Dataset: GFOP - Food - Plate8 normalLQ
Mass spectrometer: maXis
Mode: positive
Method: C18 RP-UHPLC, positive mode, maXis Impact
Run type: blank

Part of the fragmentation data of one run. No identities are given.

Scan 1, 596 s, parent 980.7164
(89.060,564), (111.117,330), (121.102,338)
(133.085,1201), (151.151,596), (166.091,429)
(177.111,640), (195.121,342), (219.123,421)
(232.126,346), (239.150,350), (245.229,1025)
(263.234,1506), (264.237,544), (282.283,1077)
(283.265,409), (289.249,334), (306.278,1165)
(307.262,10000), (308.265,2524), (308.292,1248)
(309.298,580), (548.345,389), (548.854,477)
(559.337,338), (575.510,481), (576.510,429)
(601.515,489), (699.459,374), (789.443,1804)
(790.461,393), (833.472,497), (834.481,743)
(976.683,767), (977.325,417), (980.711,5254)

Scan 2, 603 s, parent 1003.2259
(89.059,328), (109.103,471), (133.086,827)
(144.076,296), (165.162,275), (177.110,615)
(188.105,242), (221.139,269), (232.130,290)
(245.227,388), (246.226,257), (263.236,1639)
(264.239,278), (281.243,304), (283.183,233)
(305.249,257), (306.284,833), (307.263,10000)
(308.265,1469), (309.278,803), (311.291,296)
(333.274,227), (570.367,385), (570.878,260)
(613.335,302), (833.474,1433), (834.474,534)
(861.601,302), (862.093,233), (946.653,302)
(999.350,302), (999.689,585), (1000.018,469)
(1000.375,421), (1003.227,5293)

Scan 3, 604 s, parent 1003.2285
(133.089,1493), (137.131,345), (149.133,355)
(155.108,301), (207.172,295), (210.117,321)
(221.140,408), (232.130,489), (239.152,285)
(245.227,874), (246.229,352), (263.238,1624)
(264.240,586), (279.230,295), (281.246,298)
(283.175,305), (289.251,291), (306.275,449)
(307.262,10000), (308.267,2856), (309.276,874)
(310.308,358), (351.286,378), (570.858,355)
(581.363,465), (599.513,305), (701.392,291)
(787.505,315), (833.469,1593), (834.470,629)
(946.976,311), (999.693,840), (1000.027,596)
(1000.353,382), (1000.715,348), (1003.227,6577)

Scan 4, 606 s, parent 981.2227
(89.062,578), (123.116,316), (133.084,1102)
(134.091,277), (135.118,402), (144.072,280)
(147.114,319), (153.125,313), (161.136,495)
(163.147,280), (177.112,500), (210.115,435)
(245.226,748), (246.228,414), (263.238,1642)
(282.279,804), (306.281,888), (307.264,10000)
(308.267,2981), (309.275,1311), (548.356,560)
(548.865,599), (559.351,322), (575.498,346)
(577.523,533), (599.502,474), (601.521,325)
(613.344,414), (789.443,1421), (790.444,721)
(833.472,646), (834.466,396), (839.587,527)
(925.972,280), (978.703,343), (981.216,7314)

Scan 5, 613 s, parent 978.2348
(123.116,244), (133.086,838), (137.133,334)
(144.079,392), (149.133,278), (165.128,370)
(166.091,380), (175.148,248), (177.115,982)
(195.121,306), (221.135,292), (245.226,856)
(263.237,1360), (282.281,444), (306.272,292)
(307.263,10000), (308.268,1884), (309.281,582)
(351.291,244), (548.358,492), (548.856,314)
(559.348,292), (575.501,412), (657.378,270)
(699.462,248), (789.447,1140), (790.449,594)
(833.475,442), (840.093,252), (974.754,242)
(975.239,382), (975.676,538), (975.739,408)
(976.009,1182), (976.351,818), (976.682,458)

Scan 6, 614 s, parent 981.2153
(89.062,330), (95.087,360), (97.102,319)
(133.086,973), (137.131,267), (161.129,334)
(163.149,229), (166.091,289), (175.148,319)
(177.113,811), (188.100,306), (193.154,235)
(210.120,226), (239.147,270), (245.225,908)
(263.238,1637), (281.249,414), (282.280,446)
(283.265,365), (306.277,498), (307.264,10000)
(308.266,2693), (309.273,602), (351.293,375)
(548.353,414), (559.353,280), (613.341,311)
(657.367,296), (699.966,231), (789.443,1348)
(790.456,550), (791.451,345), (833.467,699)
(840.082,237), (976.995,242), (981.215,6831)

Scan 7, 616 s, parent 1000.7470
(89.061,362), (133.086,1058), (177.112,518)
(188.099,268), (195.124,225), (221.140,314)
(239.149,316), (245.225,1088), (246.230,324)
(263.237,1379), (264.240,350), (281.250,305)
(283.179,221), (307.263,10000), (308.266,2104)
(309.279,681), (333.276,285), (351.294,247)
(570.364,516), (570.869,347), (571.382,204)
(701.402,232), (833.474,1117), (834.474,546)
(877.497,475), (946.986,273), (997.247,391)
(997.713,400), (999.039,211)

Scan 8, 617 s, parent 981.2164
(89.058,331), (97.102,331), (109.101,278)
(133.087,1052), (144.078,369), (147.115,353)
(161.132,339), (166.093,389), (175.096,288)
(177.114,597), (179.178,240), (195.124,502)
(221.139,246), (232.132,254), (239.148,286)
(245.226,1251), (263.237,1609), (264.238,411)
(281.245,234), (282.276,286), (289.257,242)
(306.281,334), (307.204,310), (307.263,10000)
(308.268,2568), (309.275,1086), (548.359,453)
(548.859,379), (559.345,280), (699.464,387)
(789.451,1699), (790.448,762), (833.480,895)
(839.590,268), (840.582,252), (981.215,8164)

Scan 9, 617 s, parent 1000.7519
(89.061,461), (111.117,228), (133.084,880)
(144.076,275), (149.134,255), (161.133,209)
(163.147,270), (177.110,652), (188.104,230)
(239.150,435), (245.225,586), (246.227,209)
(263.235,1405), (264.238,282), (281.250,233)
(283.260,246), (307.263,10000), (308.267,1891)
(309.279,625), (351.286,233), (569.309,206)
(570.364,518), (570.872,327), (721.487,306)
(745.425,258), (833.471,1422), (834.479,439)
(862.103,221), (877.497,253), (946.665,213)
(946.993,203), (996.757,245), (997.246,400)
(997.742,432), (998.257,253), (999.035,387)

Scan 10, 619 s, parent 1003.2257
(131.071,218), (133.086,880), (151.145,246)
(166.090,439), (177.112,583), (188.102,359)
(195.122,213), (210.122,263), (239.146,249)
(245.228,751), (246.230,244), (263.239,1279)
(264.243,425), (281.250,255), (283.265,218)
(307.263,10000), (308.267,1805), (309.275,396)
(351.292,294), (457.357,277), (570.365,439)
(570.873,387), (721.483,244), (721.981,236)
(833.470,1444), (834.470,741), (835.493,227)
(877.501,406), (878.500,253), (947.663,335)
(999.357,418), (999.688,598), (1000.029,633)
(1000.360,420), (1000.703,540), (1003.228,7061)

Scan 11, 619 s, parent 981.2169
(89.061,578), (109.096,273), (121.102,245)
(123.117,260), (125.133,346), (133.087,981)
(137.132,221), (147.115,266), (149.133,264)
(161.133,389), (166.092,337), (175.149,260)
(177.113,689), (245.227,1337), (263.238,1447)
(264.241,316), (281.244,283), (282.280,305)
(283.179,391), (306.279,490), (307.264,10000)
(308.266,2017), (309.277,567), (351.287,266)
(548.355,438), (559.347,369), (575.512,403)
(613.359,225), (657.365,326), (699.476,298)
(789.443,1719), (790.455,576), (833.471,916)
(834.473,234), (839.582,271), (981.214,7783)

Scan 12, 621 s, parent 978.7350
(89.061,274), (123.115,218), (133.087,1266)
(137.132,258), (147.115,226), (149.132,243)
(166.092,249), (175.146,271), (177.111,668)
(189.163,220), (245.226,950), (263.238,1235)
(264.242,450), (281.249,280), (282.278,221)
(283.177,246), (307.263,10000), (308.266,2158)
(309.276,501), (351.295,341), (548.356,688)
(548.858,398), (575.506,274), (699.460,214)
(745.415,364), (789.446,1472), (790.452,581)
(833.465,493), (974.760,220), (975.239,271)
(975.672,573), (975.738,247), (976.005,673)
(976.344,553), (976.675,426), (977.018,418)

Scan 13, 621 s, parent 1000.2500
(89.061,519), (123.113,271), (133.086,870)
(144.077,292), (151.112,220), (166.090,236)
(177.110,818), (239.151,239), (245.228,881)
(263.237,1665), (264.239,310), (283.177,265)
(307.263,10000), (308.268,2334), (309.276,414)
(351.291,235), (570.375,488), (570.871,388)
(701.387,200), (833.475,1401), (834.474,663)
(877.503,482), (919.607,203), (940.984,212)
(946.655,235), (996.754,511), (997.253,587)
(997.753,402), (998.699,264)

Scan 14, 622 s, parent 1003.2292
(89.060,283), (95.087,313), (123.115,317)
(133.085,957), (144.076,280), (166.088,343)
(177.113,561), (188.102,266), (221.138,302)
(239.147,255), (245.225,1030), (246.230,272)
(263.237,1617), (307.263,10000), (308.268,2573)
(309.285,435), (351.295,266), (570.371,648)
(570.865,471), (581.363,386), (585.481,272)
(613.345,302), (657.371,265), (721.971,323)
(833.475,2032), (834.481,702), (835.476,338)
(861.601,332), (877.501,308), (946.992,255)
(999.344,293), (999.692,668), (1000.026,655)
(1000.354,336), (1000.702,394), (1003.229,9038)

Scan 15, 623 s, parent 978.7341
(89.061,321), (111.120,344), (133.085,790)
(144.078,262), (149.133,317), (151.111,323)
(166.091,278), (175.148,220), (177.111,683)
(188.106,221), (221.139,341), (245.226,974)
(263.237,1635), (264.240,475), (281.248,281)
(283.177,235), (306.280,267), (307.205,253)
(307.264,10000), (308.267,2434), (309.275,412)
(548.352,357), (548.855,370), (657.370,275)
(699.469,317), (789.443,1986), (790.449,500)
(833.475,630), (840.075,248), (925.974,224)
(975.240,378), (975.690,395), (976.009,681)
(976.351,1057), (976.669,454), (977.023,285)

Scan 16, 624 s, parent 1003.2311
(89.062,376), (97.102,293), (109.098,271)
(133.087,1176), (166.089,502), (175.147,325)
(177.114,445), (179.181,256), (188.105,344)
(239.149,330), (245.227,984), (263.237,1555)
(264.242,391), (283.176,259), (289.249,403)
(307.264,10000), (308.267,2070), (309.276,775)
(570.363,507), (570.867,396), (581.362,387)
(657.375,283), (721.476,285), (833.468,2076)
(834.477,659), (835.481,328), (861.600,276)
(862.099,280), (877.507,352), (947.002,338)
(999.353,367), (999.693,605), (1000.031,401)
(1000.364,520), (1000.688,406), (1003.226,7334)

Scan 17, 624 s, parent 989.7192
(89.060,397), (121.101,270), (123.115,311)
(133.086,931), (135.116,261), (144.077,261)
(145.087,237), (166.092,371), (177.114,620)
(239.148,321), (245.226,1101), (263.236,1395)
(264.236,376), (283.261,282), (307.263,10000)
(308.267,2212), (309.278,1202), (351.288,237)
(395.318,211), (570.367,276), (570.869,222)
(789.446,210), (833.474,1300), (834.486,373)
(877.491,295), (878.508,211), (919.599,216)
(931.992,234), (985.688,397), (985.993,204)
(986.343,299), (989.718,2808)

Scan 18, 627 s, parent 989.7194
(95.087,267), (109.102,282), (121.102,243)
(133.084,815), (135.117,206), (149.133,206)
(161.134,230), (166.091,250), (177.112,499)
(193.158,228), (195.124,315), (210.115,288)
(239.149,228), (245.227,810), (263.238,1600)
(264.240,273), (281.247,247), (307.263,10000)
(308.267,1936), (309.276,667), (569.318,216)
(570.365,342), (657.368,270), (789.448,220)
(833.475,1273), (834.473,509), (861.595,207)
(877.503,212), (931.984,202), (985.691,240)
(989.716,2681)

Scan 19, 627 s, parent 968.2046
(89.059,344), (95.086,216), (97.103,220)
(121.102,213), (123.119,203), (133.085,1183)
(147.119,242), (165.165,320), (177.110,549)
(195.122,352), (239.146,242), (245.226,1009)
(263.236,1209), (264.241,437), (281.247,302)
(289.254,290), (307.263,10000), (308.267,1973)
(309.277,1053), (310.282,316), (548.356,336)
(548.856,251), (559.340,203), (657.368,270)
(699.472,269), (789.443,1309), (790.458,428)
(791.441,256), (833.477,292), (965.656,328)
(966.002,302), (966.664,238), (968.207,3752)

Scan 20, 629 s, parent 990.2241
(89.060,330), (97.099,208), (133.087,939)
(135.116,226), (166.094,223), (177.112,741)
(179.143,227), (239.146,207), (245.226,991)
(263.238,1683), (264.239,307), (281.251,299)
(289.251,234), (307.263,10000), (308.269,1925)
(309.275,947), (351.289,419), (570.364,411)
(581.359,203), (701.389,242), (789.452,200)
(833.471,1455), (834.473,428), (877.493,256)
(988.713,215), (990.217,3926)

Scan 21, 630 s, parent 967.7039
(89.060,506), (95.087,256), (97.104,216)
(121.099,223), (133.086,1263), (144.077,327)
(147.117,205), (149.134,236), (151.109,232)
(166.091,391), (177.111,572), (179.141,262)
(189.165,265), (195.123,256), (245.226,906)
(263.237,1448), (264.239,348), (265.161,238)
(283.176,305), (289.252,302), (307.262,10000)
(308.266,1932), (309.270,602), (310.280,289)
(548.357,341), (559.350,258), (569.313,299)
(657.355,296), (789.445,1226), (790.452,577)
(833.469,348), (965.679,294), (965.999,441)
(967.703,3936)

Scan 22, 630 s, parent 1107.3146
(89.060,280), (133.085,663), (149.135,232)
(177.112,620), (245.227,597), (263.237,1497)
(264.241,212), (281.246,287), (307.263,10000)
(308.266,1791), (309.277,873), (327.200,258)
(1007.652,947), (1008.669,369), (1009.642,408)
(1049.718,469), (1051.672,207), (1103.766,225)
(1107.319,4404)

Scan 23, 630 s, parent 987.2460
(89.061,342), (95.088,222), (109.102,227)
(123.116,217), (133.086,1049), (135.118,255)
(137.130,288), (144.076,234), (147.115,253)
(161.133,227), (165.127,301), (165.163,214)
(177.112,559), (195.124,309), (239.148,221)
(245.225,823), (263.237,1531), (264.238,244)
(283.173,248), (289.253,226), (307.263,10000)
(308.267,2465), (309.277,992), (351.283,200)
(570.362,505), (772.469,211), (833.476,949)
(834.469,420), (877.500,242), (983.710,202)
(984.349,303), (984.684,470), (985.021,525)
(985.356,552), (985.691,453)

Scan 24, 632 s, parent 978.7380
(111.117,270), (123.116,217), (133.087,796)
(135.118,223), (144.076,344), (149.132,256)
(166.092,305), (177.111,595), (189.164,245)
(193.159,224), (195.121,300), (239.150,210)
(245.226,867), (263.236,1815), (264.241,291)
(283.177,237), (307.263,10000), (308.265,2306)
(309.273,515), (548.351,441), (548.856,385)
(559.349,302), (559.849,226), (699.469,402)
(699.970,223), (789.449,2250), (790.450,665)
(833.471,715), (834.468,302), (975.242,419)
(975.669,536), (975.737,408), (976.018,628)
(976.350,468), (976.684,587), (977.016,394)

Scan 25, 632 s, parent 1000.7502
(89.060,355), (97.101,212), (109.102,229)
(133.086,1111), (147.114,222), (149.133,227)
(166.090,381), (177.113,477), (179.179,232)
(188.104,304), (195.122,240), (210.113,204)
(239.148,234), (245.226,922), (263.236,1370)
(264.241,290), (281.247,332), (289.251,244)
(307.263,10000), (308.267,2467), (309.278,532)
(351.290,271), (570.364,553), (570.867,391)
(721.978,210), (833.474,1538), (834.476,775)
(835.485,294), (877.499,381), (997.261,442)
(997.747,342)

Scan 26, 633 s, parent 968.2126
(89.061,425), (95.088,297), (97.102,201)
(133.088,1148), (137.134,214), (149.133,225)
(163.147,200), (166.089,242), (175.150,246)
(177.112,573), (188.106,291), (193.158,253)
(195.122,371), (239.148,201), (245.225,937)
(246.230,269), (263.237,1340), (264.239,217)
(283.174,217), (307.263,10000), (308.267,1965)
(309.278,735), (310.274,228), (351.286,201)
(548.355,309), (559.347,214), (613.345,200)
(699.971,276), (789.446,1555), (790.454,566)
(833.464,506), (965.679,334), (966.012,397)
(966.340,392), (968.208,3826)

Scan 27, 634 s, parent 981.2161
(89.061,250), (97.100,219), (133.087,1140)
(144.077,485), (149.133,231), (161.135,206)
(163.149,208), (166.088,339), (177.112,427)
(179.144,240), (195.123,239), (210.114,278)
(221.138,250), (232.128,205), (245.228,833)
(263.236,1816), (264.240,307), (289.254,262)
(307.263,10000), (308.267,2178), (309.276,856)
(333.283,216), (351.287,217), (548.357,668)
(548.855,513), (559.353,254), (657.365,241)
(699.469,388), (789.445,2173), (790.448,1016)
(791.451,253), (833.475,927), (834.477,353)
(839.585,235), (981.214,9810)

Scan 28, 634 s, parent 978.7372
(109.104,299), (111.118,282), (133.086,1246)
(137.132,241), (144.076,283), (149.130,293)
(163.148,247), (166.091,387), (177.113,571)
(179.144,294), (221.137,250), (239.150,248)
(245.227,708), (263.238,1614), (264.240,299)
(281.247,310), (307.262,10000), (308.267,2581)
(309.278,773), (548.351,599), (548.853,279)
(559.348,356), (613.344,254), (699.468,295)
(789.444,2109), (790.453,842), (791.451,288)
(833.469,726), (839.583,329), (975.237,275)
(975.681,357), (975.746,326), (976.011,656)
(976.347,607), (976.683,577), (977.007,246)

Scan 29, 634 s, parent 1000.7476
(89.060,211), (95.086,251), (133.086,776)
(137.132,248), (144.076,347), (149.134,211)
(166.089,241), (177.113,640), (179.145,217)
(193.159,216), (195.122,220), (221.139,225)
(232.130,208), (239.152,254), (245.227,857)
(263.236,1145), (264.240,302), (281.245,258)
(283.174,266), (289.250,219), (307.263,10000)
(308.266,2356), (309.275,522), (570.372,605)
(570.865,302), (657.377,208), (721.475,246)
(721.981,204), (833.475,1616), (834.474,642)
(877.505,386), (997.258,376), (999.028,289)

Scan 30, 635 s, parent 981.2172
(89.059,246), (95.085,297), (111.118,254)
(123.117,269), (133.086,892), (137.134,216)
(144.077,251), (147.120,214), (165.127,330)
(166.088,276), (177.112,389), (179.144,240)
(188.104,208), (210.118,217), (239.148,236)
(245.227,945), (246.231,318), (263.237,1345)
(264.240,277), (281.248,363), (307.263,10000)
(308.267,2072), (309.275,490), (548.355,446)
(548.855,233), (559.348,281), (657.364,227)
(699.465,292), (701.395,229), (789.448,2141)
(790.447,980), (791.451,323), (833.475,805)
(834.491,232), (840.085,235), (981.215,8354)
